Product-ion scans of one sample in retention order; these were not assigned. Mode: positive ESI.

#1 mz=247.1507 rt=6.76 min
strong (>30%): 124.0590
medium (5-30%): 107.0301 120.0522 125.0630 148.0621 154.0475 165.0895

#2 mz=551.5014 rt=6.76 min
strong (>30%): 95.0528 109.0719 551.5013
medium (5-30%): 81.0359 123.0888 137.1047 211.1229 223.0463 326.1976

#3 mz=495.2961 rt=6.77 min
strong (>30%): 495.2958
weak (<5%): 493.2277

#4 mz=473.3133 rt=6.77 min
strong (>30%): 249.0505 305.1175 361.1826 362.1886
medium (5-30%): 170.9914 251.0326 306.1205 307.0978 363.1605 417.2471 418.2505 470.3103 471.3243 473.3090
weak (<5%): 147.0903

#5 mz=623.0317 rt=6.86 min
strong (>30%): 477.9846 540.0037 558.0143 623.0315
medium (5-30%): 269.9212 287.9350 289.9290 331.9432 351.9497 393.9627 413.9695 415.9660 455.9818 457.9783 475.9891 541.0053
weak (<5%): 125.9637 329.9469

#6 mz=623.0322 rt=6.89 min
strong (>30%): 477.9854 540.0038 558.0148 623.0320
medium (5-30%): 269.9222 289.9307 331.9427 351.9517 373.9577 393.9634 413.9700 415.9651 455.9829 457.9770 475.9900 541.0062
weak (<5%): 290.9128 291.9265

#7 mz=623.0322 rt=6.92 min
strong (>30%): 477.9846 540.0037 558.0156 623.0317
medium (5-30%): 269.9235 289.9297 290.9158 329.9467 331.9434 351.9501 353.9469 393.9636 413.9693 415.9653 455.9830 457.9773 475.9895 541.0056

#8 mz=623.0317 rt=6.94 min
strong (>30%): 477.9851 540.0039 558.0146 623.0312
medium (5-30%): 269.9225 289.9293 331.9435 333.9370 351.9495 353.9468 393.9631 413.9690 415.9655 455.9829 457.9782 475.9889 541.0063
weak (<5%): 291.9259

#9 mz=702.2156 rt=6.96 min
strong (>30%): 223.0447 299.0478 355.0607 359.0200
medium (5-30%): 149.0186 194.9821 225.0268 284.9962 299.2424 300.0512 327.2781 341.0096 356.0602 357.0593 360.0243 371.0874 429.0812 430.0811

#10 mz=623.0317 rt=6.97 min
strong (>30%): 477.9854 540.0036 558.0146 623.0316
medium (5-30%): 269.9216 287.9342 289.9302 331.9432 351.9508 353.9467 373.9568 393.9629 413.9704 415.9659 455.9810 457.9782 475.9894 541.0045

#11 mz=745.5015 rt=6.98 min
strong (>30%): 194.9822
medium (5-30%): 327.2794 419.2114 447.2430 551.5008 552.5057 745.5026
weak (<5%): 176.9711 299.2445

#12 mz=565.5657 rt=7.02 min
strong (>30%): 282.2657 310.2977 311.3017
medium (5-30%): 281.2810 283.2691 284.2764 299.2939 309.3133 327.3250
weak (<5%): 300.2968 328.3301

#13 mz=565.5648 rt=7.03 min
strong (>30%): 282.2654 310.2989
medium (5-30%): 281.2825 283.2688 299.2925 309.3128 311.3034 327.3249 328.3286
weak (<5%): 300.2965 565.5644

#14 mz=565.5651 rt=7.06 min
strong (>30%): 282.2656 310.2991
medium (5-30%): 281.2810 283.2682 299.2932 309.3152 311.3040 327.3258
weak (<5%): 284.2752 300.2944 328.3286 565.5642

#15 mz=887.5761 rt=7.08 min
strong (>30%): 887.5754
weak (<5%): 370.2560 551.4958

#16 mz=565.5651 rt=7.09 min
strong (>30%): 282.2653 310.2995
medium (5-30%): 281.2801 283.2684 299.2929 309.3124 311.3011 327.3257
weak (<5%): 300.2990 565.5662

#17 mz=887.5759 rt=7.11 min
strong (>30%): 887.5757
weak (<5%): 369.2557 370.2569

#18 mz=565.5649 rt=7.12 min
strong (>30%): 282.2652 310.2987
medium (5-30%): 281.2809 283.2684 299.2914 300.2958 309.3137 311.3015 327.3258 328.3294

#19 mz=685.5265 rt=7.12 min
strong (>30%): 108.9981 299.2455 369.2541
medium (5-30%): 81.0363 95.0538 97.0694 109.0728 111.0877 123.0881 127.0102 183.0435 207.1898 225.2039 243.2135 300.2540 311.2858 327.2406 370.2577

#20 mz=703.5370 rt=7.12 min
strong (>30%): 145.0242 299.2451 369.2546 387.2665
medium (5-30%): 84.9945 95.0539 108.9985 109.0710 111.0867 123.0886 125.1044 127.0115 137.1059 151.1228 194.9827 207.1923 225.2040 370.2571

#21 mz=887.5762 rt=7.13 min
strong (>30%): 887.5756
weak (<5%): 370.2552 645.3464

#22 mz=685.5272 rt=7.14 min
strong (>30%): 299.2470 311.2852 369.2571
medium (5-30%): 97.0001 99.0145 109.0710 123.0903 137.1042 183.0439 194.9816 207.1942 225.2008 283.2514 300.2470 327.2398 370.2605 519.2534 682.6275

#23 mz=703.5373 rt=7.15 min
strong (>30%): 145.0252 299.2459 369.2517 387.2673
medium (5-30%): 95.0542 108.9974 109.0712 111.0872 127.0107 194.9822 207.1908 225.2039 327.2781 355.0593 370.2591 495.2624 551.3268 607.3852

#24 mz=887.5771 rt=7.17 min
strong (>30%): 887.5756
weak (<5%): 388.2665

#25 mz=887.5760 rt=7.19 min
strong (>30%): 887.5772
weak (<5%): 127.0122 194.9851 369.2538 370.2623

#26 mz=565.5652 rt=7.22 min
strong (>30%): 282.2654 310.2987
medium (5-30%): 281.2803 283.2686 299.2926 309.3146 311.3018 327.3255
weak (<5%): 300.2964 565.5630

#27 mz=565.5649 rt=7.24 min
strong (>30%): 282.2658 310.2983
medium (5-30%): 281.2817 283.2686 299.2930 309.3138 311.3014 327.3259 328.3290

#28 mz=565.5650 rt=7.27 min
strong (>30%): 282.2657 310.2988
medium (5-30%): 281.2812 283.2694 299.2926 309.3149 311.3017 327.3264 328.3281

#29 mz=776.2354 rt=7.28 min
strong (>30%): 299.0492 355.0601 356.0610 359.0184
medium (5-30%): 149.0185 167.0322 223.0449 225.0258 281.0380 284.9964 300.0506 341.0070 357.0599 360.0199 371.0926 372.0928 429.0829 430.0845

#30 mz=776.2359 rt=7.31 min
strong (>30%): 299.0496 355.0607 356.0620 359.0182
medium (5-30%): 167.0322 194.9836 223.0449 225.0250 281.0367 284.9959 297.0692 300.0511 341.0055 357.0578 360.0207 371.0934 372.0932 429.0812

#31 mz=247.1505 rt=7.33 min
strong (>30%): 124.0588
medium (5-30%): 107.0297 148.0618 154.0488 165.0908
weak (<5%): 120.0516

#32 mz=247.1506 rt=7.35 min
strong (>30%): 124.0587
medium (5-30%): 120.0532 148.0611 165.0903
weak (<5%): 107.0316 154.0485

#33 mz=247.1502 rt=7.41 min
strong (>30%): 124.0590
medium (5-30%): 83.0260 107.0301 120.0527 125.0627 148.0605 154.0490 165.0898

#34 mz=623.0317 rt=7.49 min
strong (>30%): 477.9847 540.0035 558.0150 623.0306
medium (5-30%): 289.9302 331.9432 351.9502 393.9640 395.9588 413.9695 415.9654 455.9823 457.9768 475.9894 541.0060
weak (<5%): 269.9221 287.9342 291.9262

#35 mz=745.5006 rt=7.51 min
strong (>30%): 194.9824 709.3828 745.4993
medium (5-30%): 176.9672 195.9845 419.2113 447.2390 448.2436 551.5032 552.5013 579.4631 710.3903
weak (<5%): 327.2778 401.1978

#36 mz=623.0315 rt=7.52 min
strong (>30%): 477.9851 540.0041 558.0143 623.0319
medium (5-30%): 289.9298 331.9432 351.9504 353.9475 393.9633 413.9703 415.9650 455.9826 457.9776 475.9889 541.0061
weak (<5%): 269.9215 287.9346 373.9551

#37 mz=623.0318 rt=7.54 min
strong (>30%): 477.9848 540.0032 558.0153 623.0311
medium (5-30%): 269.9232 287.9337 289.9308 331.9432 351.9507 393.9627 395.9593 413.9699 415.9646 455.9822 457.9788 475.9893 541.0049
weak (<5%): 290.9145

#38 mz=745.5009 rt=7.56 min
strong (>30%): 194.9821 709.3834
medium (5-30%): 283.2503 299.2447 401.1982 419.2139 447.2391 551.5038 552.5027 579.4550 580.4600 710.3849 745.5063
weak (<5%): 327.2794 573.4898 742.5217

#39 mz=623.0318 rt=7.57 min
strong (>30%): 477.9842 540.0040 558.0157 623.0320
medium (5-30%): 269.9235 287.9339 289.9305 290.9138 331.9425 351.9517 373.9561 393.9629 413.9697 415.9662 455.9821 457.9783 475.9886 541.0071

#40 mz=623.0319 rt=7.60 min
strong (>30%): 477.9850 540.0040 558.0148 623.0319
medium (5-30%): 287.9354 289.9293 290.9148 331.9431 351.9515 393.9633 413.9707 415.9662 455.9832 457.9776 475.9896 541.0034
weak (<5%): 291.9258 373.9572

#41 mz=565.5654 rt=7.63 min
strong (>30%): 282.2655 310.2979
medium (5-30%): 281.2812 283.2693 299.2924 309.3135 311.2999 327.3272
weak (<5%): 300.2970

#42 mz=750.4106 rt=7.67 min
strong (>30%): 709.3821 710.3858 711.3834
medium (5-30%): 194.9815 579.4604 712.3880 713.3881
weak (<5%): 580.4661

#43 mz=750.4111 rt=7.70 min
strong (>30%): 709.3828 710.3868 711.3818
medium (5-30%): 579.4572 712.3844 713.3903
weak (<5%): 194.9820

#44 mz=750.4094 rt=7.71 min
strong (>30%): 709.3822 710.3831 711.3794
medium (5-30%): 124.0593 712.3868

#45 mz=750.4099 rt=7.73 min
strong (>30%): 709.3822 710.3845 711.3831
medium (5-30%): 124.0588 712.3851
weak (<5%): 579.4539

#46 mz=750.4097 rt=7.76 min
strong (>30%): 709.3833 710.3845 711.3818
medium (5-30%): 124.0590 712.3849

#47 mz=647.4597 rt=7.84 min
strong (>30%): 647.4588
medium (5-30%): 147.0912 189.1434 291.1003 347.1667 441.2852 442.2902 608.4234
weak (<5%): 133.0734 235.0319 251.1089 292.1049 348.1689 385.2236 386.2231 403.2294 535.3345 591.3898

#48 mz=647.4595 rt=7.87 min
strong (>30%): 647.4585
medium (5-30%): 147.0907 189.1431 291.1024 347.1667 441.2873 442.2896 608.4231 609.4232
weak (<5%): 148.0948 235.0352 292.1063 329.1597 348.1703 385.2229 403.2359 591.3997 592.3879

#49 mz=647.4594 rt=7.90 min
strong (>30%): 647.4581
medium (5-30%): 147.0911 291.1024 347.1654 441.2865 442.2870 608.4161
weak (<5%): 133.0753 189.1421 348.1687 403.2303 404.2289 423.2013 591.3989 592.3937 609.4180 610.4208 645.5572

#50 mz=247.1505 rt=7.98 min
strong (>30%): 124.0592
medium (5-30%): 107.0297 125.0610 148.0619 165.0896
weak (<5%): 154.0493

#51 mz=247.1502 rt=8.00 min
strong (>30%): 124.0587
medium (5-30%): 107.0297 148.0618 165.0907

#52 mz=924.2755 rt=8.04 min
strong (>30%): 299.0490 355.0597 356.0597 359.0186 371.0924
medium (5-30%): 149.0195 167.0320 223.0458 284.9976 297.0707 300.0483 357.0585 360.0190 372.0923 373.0869 429.0816 430.0829 445.1159

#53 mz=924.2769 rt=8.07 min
strong (>30%): 299.0482 355.0607 359.0185 371.0927 429.0805
medium (5-30%): 167.0318 223.0453 239.0785 284.9965 300.0483 356.0619 357.0580 360.0161 361.0162 372.0947 373.0897 430.0800 445.1158

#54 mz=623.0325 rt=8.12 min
strong (>30%): 477.9843 540.0038 558.0129 623.0322
medium (5-30%): 269.9216 289.9287 290.9153 331.9435 333.9394 351.9497 353.9448 393.9620 413.9707 415.9652 455.9827 457.9781 475.9899 541.0045

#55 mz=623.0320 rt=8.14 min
strong (>30%): 477.9849 540.0023 558.0162 623.0318
medium (5-30%): 287.9346 289.9308 311.9332 331.9453 351.9523 393.9628 413.9705 415.9644 455.9796 457.9801 475.9894 478.9868 541.0089
weak (<5%): 353.9464

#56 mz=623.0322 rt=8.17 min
strong (>30%): 477.9849 540.0043 623.0315
medium (5-30%): 269.9209 289.9300 331.9427 333.9396 351.9504 373.9575 393.9629 413.9690 415.9653 455.9835 457.9803 475.9889 478.9846 541.0040 558.0142

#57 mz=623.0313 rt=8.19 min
strong (>30%): 477.9846 540.0035 558.0154 623.0311
medium (5-30%): 269.9237 289.9307 290.9148 331.9424 351.9503 353.9451 393.9626 395.9582 413.9700 415.9667 455.9818 457.9762 475.9901 541.0071

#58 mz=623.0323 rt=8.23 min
strong (>30%): 477.9852 540.0044 623.0319
medium (5-30%): 269.9239 289.9312 329.9479 331.9418 351.9498 353.9456 393.9634 413.9709 415.9649 455.9829 475.9899 541.0048 558.0138
weak (<5%): 125.9624 457.9770

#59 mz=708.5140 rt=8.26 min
strong (>30%): 495.2632 551.3262 552.3314 607.3896 608.3934 663.4550
medium (5-30%): 439.1981 440.1998 496.2663 497.2609 553.3303 609.3987 664.4565 665.4579

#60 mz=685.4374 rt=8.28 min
strong (>30%): 685.4373

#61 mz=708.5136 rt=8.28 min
strong (>30%): 495.2624 496.2657 551.3270 552.3292 607.3893 608.3945 663.4550
medium (5-30%): 439.1963 440.2037 553.3311 609.3954 664.4590 665.4600

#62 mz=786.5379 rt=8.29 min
strong (>30%): 124.0590 495.2628 551.3273 607.3904 663.4537
medium (5-30%): 105.0386 122.0686 125.0620 439.1960 496.2643 552.3322 608.3951 664.4615 665.4633

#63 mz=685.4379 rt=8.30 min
strong (>30%): 685.4372

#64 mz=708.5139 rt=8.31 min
strong (>30%): 495.2618 496.2675 551.3260 552.3303 607.3890 608.3917 663.4553
medium (5-30%): 439.1967 440.1985 497.2702 553.3331 609.3945 664.4573 665.4635

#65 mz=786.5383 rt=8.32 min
strong (>30%): 124.0585 495.2635 551.3265 607.3905 663.4548
medium (5-30%): 105.0386 122.0688 125.0610 439.1920 496.2645 552.3304 608.3959 609.3953 664.4561

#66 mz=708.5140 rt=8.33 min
strong (>30%): 495.2625 496.2671 551.3268 552.3297 607.3913 608.3928 663.4552 664.4575
medium (5-30%): 439.1981 497.2715 553.3347 609.3951 665.4567

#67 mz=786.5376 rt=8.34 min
strong (>30%): 124.0591 495.2643 551.3265 607.3927 663.4545
medium (5-30%): 105.0383 122.0678 125.0620 439.1963 496.2657 552.3299 608.3926 609.3962 664.4609
weak (<5%): 553.3391

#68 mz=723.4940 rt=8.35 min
strong (>30%): 685.4375 686.4411
medium (5-30%): 495.2632 551.3263 607.3903 687.4442

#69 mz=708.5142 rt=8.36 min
strong (>30%): 495.2628 496.2654 551.3260 552.3300 607.3909 608.3938 663.4541 664.4567
medium (5-30%): 439.1978 497.2697 553.3321 609.3953 665.4636

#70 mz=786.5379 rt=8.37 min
strong (>30%): 124.0589 495.2621 551.3276 607.3898
medium (5-30%): 105.0397 122.0687 125.0611 439.1997 496.2689 552.3312 608.3929 609.3961 663.4543 664.4556

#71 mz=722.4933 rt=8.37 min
strong (>30%): 685.4375 686.4412
medium (5-30%): 495.2628 551.3263 552.3317 607.3914 663.4542
weak (<5%): 496.2670 608.3936

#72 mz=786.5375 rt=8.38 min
strong (>30%): 124.0588 495.2620 551.3253 607.3907
medium (5-30%): 105.0389 122.0680 125.0623 439.1966 496.2679 552.3292 608.3932 663.4545 664.4577

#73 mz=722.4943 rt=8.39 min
strong (>30%): 685.4372 686.4407
medium (5-30%): 495.2627 551.3276 552.3289 607.3920 608.3942 663.4557
weak (<5%): 496.2659

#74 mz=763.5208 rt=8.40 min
strong (>30%): 101.0400 495.2616 551.3292
medium (5-30%): 100.0464 102.0447 102.0964 496.2684 552.3204 607.3888 608.3923 663.4560 664.3212 664.4651
weak (<5%): 423.1821

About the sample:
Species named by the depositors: Skin microbe isolates
Instrument: impact HD
Study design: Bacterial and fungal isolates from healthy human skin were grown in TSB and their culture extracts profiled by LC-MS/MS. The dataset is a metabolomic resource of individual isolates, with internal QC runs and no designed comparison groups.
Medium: TSB
Extract: SPE HLB, 100% MeOH elution
Setting: human skin isolate
Material: culture extract of skin isolate
Study: Human Skin Microbiome Isolates
MassIVE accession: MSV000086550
